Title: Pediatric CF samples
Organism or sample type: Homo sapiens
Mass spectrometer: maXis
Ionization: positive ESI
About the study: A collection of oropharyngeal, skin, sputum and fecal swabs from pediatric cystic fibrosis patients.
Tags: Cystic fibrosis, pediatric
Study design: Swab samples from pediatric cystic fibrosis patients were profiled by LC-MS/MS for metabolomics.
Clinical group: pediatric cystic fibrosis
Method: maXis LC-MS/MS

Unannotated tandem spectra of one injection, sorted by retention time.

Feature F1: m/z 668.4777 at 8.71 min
175.131 100
665.438 92
117.091 89
325.199 87
365.134 85
233.175 76
291.214 53
666.437 43
157.121 37
186.123 29
389.253 27
505.336 26
133.088 25
115.077 23
447.291 23
337.103 21
255.159 20
197.112 17

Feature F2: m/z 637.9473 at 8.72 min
325.197 100
337.106 76
115.074 13
635.432 13
338.107 12
173.085 9
411.367 9
216.173 7
412.360 7
396.368 6
387.233 6
101.099 6
365.134 6
636.244 6
116.081 5
602.412 5
430.336 5
429.367 5

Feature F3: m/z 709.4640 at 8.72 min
365.132 100
709.467 38
366.138 24
337.101 10
401.287 7
367.139 6
185.118 5
227.131 5
395.247 5
133.083 5
229.139 4
707.499 4
338.106 4

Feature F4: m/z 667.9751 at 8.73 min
233.173 100
365.135 84
175.133 68
665.431 64
117.093 52
325.194 36
389.250 31
563.380 29
447.294 29
186.124 23
505.334 20
666.448 18
215.143 17
309.233 16
621.415 16
291.217 16
541.395 16
157.106 16

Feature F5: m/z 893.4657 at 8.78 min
551.317 100
552.321 28
553.320 11

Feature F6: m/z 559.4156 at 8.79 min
559.419 100
209.148 8
237.077 6
217.116 6
137.130 6
259.032 6
209.039 6
207.131 5
261.148 5
265.076 5
293.132 5
81.068 5
127.111 5
325.199 5
111.117 5
119.081 5
284.213 5
286.012 5

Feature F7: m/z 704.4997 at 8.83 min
365.137 100
701.483 59
687.476 49
702.487 44
688.489 28
366.137 18
447.288 12
291.213 11
117.089 9
163.077 8
480.191 8
302.209 7
617.403 7
175.128 7
271.263 7
704.502 7
101.098 6
195.153 6

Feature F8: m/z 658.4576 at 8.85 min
658.453 100
310.277 9
643.457 8
655.473 7
656.932 6
143.083 5
656.463 5
295.042 5
233.168 5
459.346 5
151.013 5
121.114 5
269.131 5
503.282 4
331.224 4
411.358 4
327.187 4
283.267 4

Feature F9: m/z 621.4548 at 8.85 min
619.423 100
203.126 77
87.048 72
619.322 70
337.104 60
291.206 44
618.437 41
501.297 38
603.435 36
123.079 35
398.764 35
225.164 33
367.277 32
107.074 32
447.295 32
525.511 31
137.100 31
159.062 30

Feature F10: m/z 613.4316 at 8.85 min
613.428 100
310.281 6
395.376 4
311.283 4
610.440 3
129.011 3
203.015 3
611.424 3
338.108 3
162.076 3
325.723 2
396.378 2
161.139 2
610.355 2
159.118 2
191.097 2
497.358 2
130.018 2

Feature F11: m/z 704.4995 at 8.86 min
365.134 100
687.479 53
701.479 36
702.484 33
163.073 14
688.478 14
366.138 13
337.103 9
117.090 9
233.174 8
505.332 6
229.216 6
177.111 5
689.470 5
281.195 5
273.243 5
147.079 5
343.158 5

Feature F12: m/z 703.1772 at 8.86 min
365.138 100
687.482 68
701.476 61
163.076 33
688.482 32
175.133 27
157.124 17
447.289 17
367.067 17
337.105 15
229.213 15
371.217 14
701.409 12
233.175 11
659.452 11
699.512 11
563.377 11
700.499 11

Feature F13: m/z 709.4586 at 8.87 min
709.458 100
365.134 81
366.138 19
706.378 14
401.281 11
707.476 10
707.390 9
357.263 8
337.095 7
323.091 7
279.058 6
437.228 6
367.143 5
445.310 5
311.296 4
143.109 4
419.214 4
338.106 4

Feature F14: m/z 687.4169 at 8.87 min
687.415 100
685.470 15
291.211 4
685.385 4
389.163 4
337.104 4
684.489 4
335.220 3
551.331 3
407.372 3
215.126 3
233.172 3
339.069 3
373.268 3
285.020 3
327.038 3
446.235 3
140.072 3

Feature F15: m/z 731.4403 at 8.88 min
731.442 100
297.276 14
337.101 8
729.441 8
389.259 6
687.463 6
133.087 5
280.261 5
338.109 4
542.408 3
183.137 3
333.243 3
157.121 3
163.138 3
231.206 3
164.154 3
213.112 3
625.487 3

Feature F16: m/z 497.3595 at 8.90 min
497.357 100
495.342 16
283.260 12
494.340 10
95.085 9
479.352 9
249.146 8
481.364 8
401.310 7
477.344 7
277.170 7
205.081 6
478.332 6
137.057 6
327.232 6
477.510 6
244.187 6
443.343 6

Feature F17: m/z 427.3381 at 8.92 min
427.334 100
109.105 12
105.071 12
107.083 11
159.116 11
135.119 11
175.144 10
425.312 10
82.075 9
237.147 9
147.117 9
272.207 8
209.139 8
226.180 8
123.044 8
135.081 8
137.133 8
121.104 7

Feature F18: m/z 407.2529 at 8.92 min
164.996 100
136.999 37
183.007 11
117.934 10
215.140 9
149.129 9
184.895 9
239.072 8
351.309 8
199.138 8
93.071 8
306.148 8
293.228 7
195.128 7
193.071 7
243.176 7
283.255 7
139.000 7

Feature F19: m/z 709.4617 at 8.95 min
365.135 100
709.461 71
707.394 34
706.381 21
366.135 14
357.258 11
707.485 9
705.390 7
651.335 5
325.199 4
367.112 4

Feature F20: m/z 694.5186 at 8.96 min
175.132 100
233.175 80
117.091 58
291.215 28
425.310 28
407.298 25
157.120 23
115.075 23
389.248 22
447.299 21
186.123 21
309.278 21
118.094 19
234.177 19
563.376 18
621.411 16
691.427 15
215.166 15

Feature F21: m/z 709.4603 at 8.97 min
365.135 100
709.457 95
707.393 62
366.139 33
706.372 19
707.449 17
707.492 9
367.130 8
706.480 7
149.059 7
133.084 6
377.330 5
323.093 5
651.328 5
357.257 5
379.325 5
402.279 5
325.196 5

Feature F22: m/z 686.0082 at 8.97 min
175.133 100
233.174 55
337.105 38
117.090 37
157.124 27
291.212 26
389.252 25
297.277 23
367.060 23
227.130 22
158.123 21
683.467 21
309.220 21
526.430 20
118.095 19
349.265 18
365.133 18
679.435 18

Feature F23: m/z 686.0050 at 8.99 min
175.133 100
117.089 69
157.120 44
115.077 33
337.105 31
233.176 30
505.336 29
526.451 26
195.143 23
425.142 23
447.296 23
367.065 21
176.133 21
407.297 21
389.245 21
682.484 19
239.147 18
331.049 18

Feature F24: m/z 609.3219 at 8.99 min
609.323 100
309.281 61
327.225 45
553.259 34
310.281 17
554.261 13
328.230 13
395.365 12
479.260 12
365.129 11
405.185 10
497.200 9
349.129 9
507.262 9
479.189 8
413.370 8
606.427 8
133.107 7

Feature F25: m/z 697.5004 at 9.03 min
233.174 100
175.133 97
117.091 67
291.216 54
157.121 35
389.251 33
505.335 29
447.293 27
186.123 26
349.262 25
115.076 25
695.402 25
234.182 22
479.189 22
425.320 20
423.135 20
337.102 19
367.054 19

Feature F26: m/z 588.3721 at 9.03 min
237.002 100
255.012 62
209.007 52
190.996 17
311.077 11
238.002 10
165.019 6
256.014 5
227.016 4
210.014 4

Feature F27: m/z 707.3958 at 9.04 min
365.133 100
707.395 98
705.382 61
366.136 26
337.103 22
705.509 9
323.291 9
353.078 8
393.297 7
649.330 6
651.335 6
358.269 6
437.232 6
295.221 5
149.130 5
117.090 5
415.242 5
195.121 5

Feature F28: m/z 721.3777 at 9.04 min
721.376 100
665.325 9
199.132 8
593.334 7
717.438 6
337.103 5
619.304 5
338.109 5
718.492 5
558.442 5
163.075 4
213.160 4
441.223 4
477.220 4
156.111 4
647.297 4
719.471 4
291.237 4

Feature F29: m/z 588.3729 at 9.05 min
237.003 100
255.013 54
209.007 53
190.997 20
165.017 13
311.075 11
238.005 9
227.019 7
210.009 4

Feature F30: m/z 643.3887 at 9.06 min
643.388 100
267.013 33
337.107 21
313.020 17
369.081 16
326.196 12
641.456 11
640.448 9
285.018 9
365.133 9
249.004 6
175.110 6
365.160 6
325.203 5
133.107 5
298.282 5
295.004 5
276.998 5

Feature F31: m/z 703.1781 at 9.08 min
365.131 100
425.140 70
175.132 70
367.072 54
369.078 50
701.430 48
701.474 44
423.129 38
337.102 37
351.068 36
699.469 33
349.050 31
621.422 28
481.208 27
699.979 27
407.127 26
680.479 26
687.484 26

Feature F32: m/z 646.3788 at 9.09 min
643.391 100
644.396 56
267.011 43
337.106 31
365.139 29
285.024 28
265.000 17
643.476 17
644.482 17
311.001 16
292.988 15
249.002 12
369.088 11
283.005 10
341.084 10
367.056 9
285.218 9
397.156 9

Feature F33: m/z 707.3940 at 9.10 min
365.136 100
707.396 67
705.381 55
357.259 12
649.324 10
571.388 10
367.137 10
366.143 9
337.101 8
705.497 8
149.063 7
393.303 6
651.331 6
679.460 6
195.129 6
409.266 6
377.318 5
409.768 5

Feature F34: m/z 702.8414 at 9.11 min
365.132 100
425.142 90
351.074 68
233.171 67
369.088 46
687.480 46
423.127 46
349.049 43
163.075 32
481.204 32
699.477 30
215.159 29
367.068 28
175.129 27
426.151 27
447.299 27
157.118 27
700.000 24

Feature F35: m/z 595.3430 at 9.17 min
595.343 100
539.280 18
465.213 4
259.032 3
540.287 3
483.221 3
593.321 2
258.029 2
541.289 2
437.209 1
493.270 1
199.133 1
466.205 1
521.272 1
421.351 1
257.025 1
409.145 1
139.111 1

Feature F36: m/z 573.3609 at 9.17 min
257.029 100
211.022 22
183.027 21
171.028 17
258.032 17
239.018 14
165.019 13
243.013 8
139.037 6
313.094 4
571.400 4

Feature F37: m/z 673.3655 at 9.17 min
673.366 100
407.202 45
617.307 13
618.304 10
408.208 9
499.236 5
543.237 4
149.057 4
308.053 3
670.495 3
407.433 3
337.096 3
599.294 3
305.053 3
385.101 3
562.275 3
323.080 3
481.273 2

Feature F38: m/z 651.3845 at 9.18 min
337.103 100
278.990 88
207.005 17
296.998 12
338.107 10
335.055 9
409.133 9
251.002 6
204.993 6
279.989 5
353.066 5
232.986 5
263.062 4
354.060 4
280.991 4

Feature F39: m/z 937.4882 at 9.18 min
595.342 100
596.342 42
935.676 6
935.601 5
415.269 5
175.098 5
935.509 5
595.595 4
337.272 4
526.247 4
211.129 4
595.282 4
269.197 4
332.259 4
405.853 4
143.106 4
569.343 4

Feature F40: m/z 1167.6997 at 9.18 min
595.342 100
596.346 41
593.327 21
607.361 17
679.426 12
609.374 10
499.377 10
674.364 10
594.341 9
673.357 8
598.338 7
425.231 7
710.006 7
257.030 7
678.393 7
1164.325 7
595.477 7
477.316 7

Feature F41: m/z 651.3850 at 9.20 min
337.104 100
278.989 99
335.052 28
296.998 19
207.004 17
250.993 16
353.062 15
338.109 14
409.126 12
232.985 7
649.415 6
649.479 5
260.976 5
279.990 5
121.103 5
307.050 4
410.124 4

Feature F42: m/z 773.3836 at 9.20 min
773.378 100
487.169 12
251.129 9
771.461 9
221.138 7
770.552 7
133.086 7
770.479 6
389.163 6
463.257 6
276.246 6
769.545 6
217.154 5
499.232 5
717.323 5
771.550 5
601.272 5
157.124 5

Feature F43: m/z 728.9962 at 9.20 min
728.999 100
186.125 26
175.132 25
563.372 25
389.252 25
233.174 24
447.288 23
726.469 20
157.121 20
117.090 20
505.336 17
313.198 16
727.483 15
726.522 15
679.462 15
291.214 12
727.432 12
726.010 11

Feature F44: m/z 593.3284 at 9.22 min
593.328 100
537.262 51
257.028 44
239.020 16
591.418 13
211.031 12
539.270 12
167.033 10
591.326 10
493.267 9
258.032 9
481.187 8
463.184 8
205.115 7
239.148 7
465.200 7
213.152 7
181.087 7

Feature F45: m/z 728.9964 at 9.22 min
728.997 100
447.290 48
175.133 37
389.251 34
244.165 27
186.123 27
726.486 26
726.519 23
505.330 23
679.461 22
563.383 22
233.175 21
157.118 19
157.100 18
117.092 18
621.415 18
215.144 18
448.298 15

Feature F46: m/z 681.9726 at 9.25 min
679.404 100
680.406 43
365.134 41
337.103 16
366.135 9
338.108 7
662.611 5

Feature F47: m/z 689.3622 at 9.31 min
689.366 100
479.258 42
497.271 25
423.200 20
633.305 16
687.445 15
687.489 15
197.007 11
271.188 8
545.319 8
498.275 8
480.263 8
233.030 8
215.021 7
365.172 7
365.124 7
546.318 7
287.204 6

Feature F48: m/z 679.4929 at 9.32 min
365.133 100
677.386 27
337.105 24
366.133 15
271.084 14
338.108 14
175.131 13
677.474 12
309.278 9
157.124 8
339.114 8
310.242 7
497.425 7
665.501 7
233.161 7
176.139 7
177.115 6
132.098 6

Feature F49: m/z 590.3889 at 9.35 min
257.029 100
183.025 10
199.128 9
325.208 8
275.039 8
478.351 7
108.046 7
258.016 7
149.056 7
337.101 7
147.119 6
309.273 6
162.141 6
177.126 6
153.007 6
276.043 5
309.327 5
314.098 5

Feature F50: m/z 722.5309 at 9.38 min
585.413 100
175.132 73
115.074 70
445.273 69
291.216 58
505.330 50
215.162 47
214.134 45
719.487 43
156.093 40
99.085 39
621.420 39
503.318 38
720.501 38
193.130 38
720.584 35
343.189 35
81.070 35

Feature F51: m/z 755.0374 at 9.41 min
233.174 100
117.092 96
175.133 94
389.250 51
291.215 47
755.037 40
505.330 35
331.202 32
157.121 31
215.143 30
186.120 28
425.305 27
349.260 27
302.211 27
679.464 25
621.408 24
447.294 24
407.303 22

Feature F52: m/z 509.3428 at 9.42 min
509.345 100
507.352 19
506.352 14
311.286 14
189.164 10
99.081 9
161.020 9
507.401 9
161.052 8
156.104 8
121.106 7
123.114 7
283.293 7
129.060 7
151.076 7
145.097 6
261.183 6
176.086 6

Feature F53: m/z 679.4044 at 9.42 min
679.400 100
365.132 39
337.102 29
677.378 24
677.476 21
677.429 11
384.373 11
321.068 10
338.103 10
213.127 10
381.188 10
676.379 9
663.605 9
366.143 8
494.343 7
450.250 7
294.242 7
235.030 7

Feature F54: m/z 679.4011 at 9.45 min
679.400 100
365.135 74
677.383 25
135.115 19
337.105 17
366.132 16
593.398 14
183.065 11
663.590 11
187.150 10
624.346 10
380.146 8
577.333 8
131.088 8
468.434 8
260.238 8
677.450 8
195.173 7

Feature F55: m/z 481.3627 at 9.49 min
481.362 100
479.344 26
137.096 7
241.194 7
125.097 6
193.163 6
83.049 6
177.129 6
161.096 5
313.276 5
222.115 4
343.193 4
219.179 4
189.083 4
207.093 4

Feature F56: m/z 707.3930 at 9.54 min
707.394 100
365.132 16
651.341 12
705.382 8
295.012 4
705.521 4
157.120 3
467.303 3
577.263 3
705.468 2
133.085 2
175.131 2
361.159 2
273.187 2
533.264 2
267.008 2
505.335 2
359.208 2

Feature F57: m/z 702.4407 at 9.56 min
295.007 100
313.016 93
369.079 22
223.021 20
296.009 20
249.001 18
425.145 16
267.011 14
276.999 10
351.073 10
370.084 10
481.203 9
314.020 8
651.331 5
323.072 5

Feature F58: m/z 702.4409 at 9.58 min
295.006 100
313.017 79
369.081 20
296.009 18
267.013 17
702.442 13
223.023 12
311.007 11
251.015 11
314.018 10
425.143 10
249.005 9
113.058 5
651.327 5
257.030 5
323.078 5
239.024 5
505.340 4

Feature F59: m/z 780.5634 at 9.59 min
780.554 100
777.395 98
233.174 69
778.405 52
505.325 39
175.132 38
349.252 35
291.217 34
184.070 29
623.425 28
329.242 27
325.211 25
523.392 25
483.355 24
365.135 23
521.406 23
355.237 22
438.340 22

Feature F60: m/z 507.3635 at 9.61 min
507.362 100
355.282 12
395.246 12
313.282 9
505.333 8
251.130 8
446.467 8
283.112 8
133.101 7
177.168 7
195.096 7
401.442 7
221.221 7
207.098 7
105.071 6
149.056 6
203.182 6
465.395 6

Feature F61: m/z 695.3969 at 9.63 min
695.395 100
693.465 8
399.234 8
693.510 8
521.280 7
593.333 7
693.390 6
507.361 5
147.117 5
621.325 5
623.323 5
565.258 4
594.326 4
176.139 4
491.366 4
661.433 4
632.381 3
135.079 3

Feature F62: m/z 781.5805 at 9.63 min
175.132 100
117.091 69
779.459 64
233.178 60
115.077 56
157.123 40
186.124 30
447.290 29
273.184 26
779.553 26
781.588 26
101.093 23
234.178 23
737.500 23
500.369 22
425.316 21
407.295 21
331.231 21

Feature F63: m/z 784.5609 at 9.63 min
233.173 100
175.135 75
186.124 68
784.554 62
291.215 56
563.371 54
782.574 44
273.182 44
448.296 42
349.257 39
157.121 37
781.556 35
505.330 34
117.091 34
737.501 33
447.289 32
523.377 31
407.297 30

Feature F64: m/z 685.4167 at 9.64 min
295.007 100
313.016 92
297.022 91
315.031 60
249.001 45
267.012 39
223.022 35
683.485 28
282.281 23
251.020 22
179.033 18
371.097 17
189.121 17
298.020 15
370.084 13
187.138 13
296.007 12
159.107 12

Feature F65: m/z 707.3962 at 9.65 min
707.396 100
297.023 21
315.035 20
653.348 10
651.336 10
333.040 7
652.335 6
577.258 5
371.094 5
225.041 4
579.271 4
365.135 4
316.036 3
298.028 3
654.355 3
269.028 3
372.100 2
521.195 2

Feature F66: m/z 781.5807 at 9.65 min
233.173 100
175.133 96
781.580 53
447.290 50
389.256 49
117.089 48
621.416 47
779.450 47
563.381 40
215.146 39
244.163 39
115.076 36
291.210 33
157.123 33
407.294 30
679.464 28
273.188 27
99.082 25

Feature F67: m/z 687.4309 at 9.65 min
297.023 100
315.034 55
225.037 24
295.009 22
249.001 18
298.028 16
269.026 15
313.018 13
223.020 11
211.025 11
296.006 11
179.033 10
371.095 9
251.015 9
316.035 9
229.031 9
687.423 9
301.018 8

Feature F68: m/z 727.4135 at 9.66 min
727.414 100
724.395 66
725.403 34
671.352 28
723.397 26
725.547 15
724.495 14
597.280 13
215.067 12
467.298 11
541.209 11
295.006 11
333.041 11
81.073 10
116.110 10
672.347 9
268.144 9
149.130 9

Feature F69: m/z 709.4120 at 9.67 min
709.412 100
707.397 41
653.347 9
651.337 5
579.274 5
654.354 4
365.132 2
298.026 2
577.259 2
580.276 2
297.021 2

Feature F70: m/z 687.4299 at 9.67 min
297.023 100
315.033 90
225.038 25
316.035 17
371.098 13
295.007 10
249.003 10
279.015 9
251.020 8
298.026 7
207.027 7
283.010 5
313.013 5
223.023 5
227.044 5
267.018 5
227.019 5
427.158 5

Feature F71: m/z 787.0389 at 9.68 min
787.040 100
447.292 26
175.133 25
505.332 24
621.416 24
563.369 20
389.258 19
186.123 19
233.172 18
117.091 16
244.163 16
215.145 15
273.190 14
784.554 14
679.452 13
506.342 12
291.215 11
331.222 10

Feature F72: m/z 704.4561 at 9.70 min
297.023 100
315.033 81
371.094 18
295.007 18
298.026 16
427.158 15
225.039 13
313.017 13
316.037 11
337.107 11
267.012 9
369.078 7
269.029 7
251.017 7
249.005 7
323.074 7
223.022 7
207.029 7

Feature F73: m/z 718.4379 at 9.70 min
423.200 100
497.277 47
239.090 43
323.147 34
424.201 29
367.140 28
311.077 27
525.272 26
397.222 26
267.085 25
349.123 21
324.153 20
295.153 19
311.002 18
237.004 13
498.274 13
255.012 11
526.276 11

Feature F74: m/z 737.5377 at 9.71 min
365.136 100
366.139 22
175.134 21
735.437 17
599.424 15
359.200 12
737.537 11
425.312 10
233.178 10
203.125 10
365.081 9
270.710 8
215.166 8
115.073 8
417.249 8
505.339 8
279.179 8
337.226 7
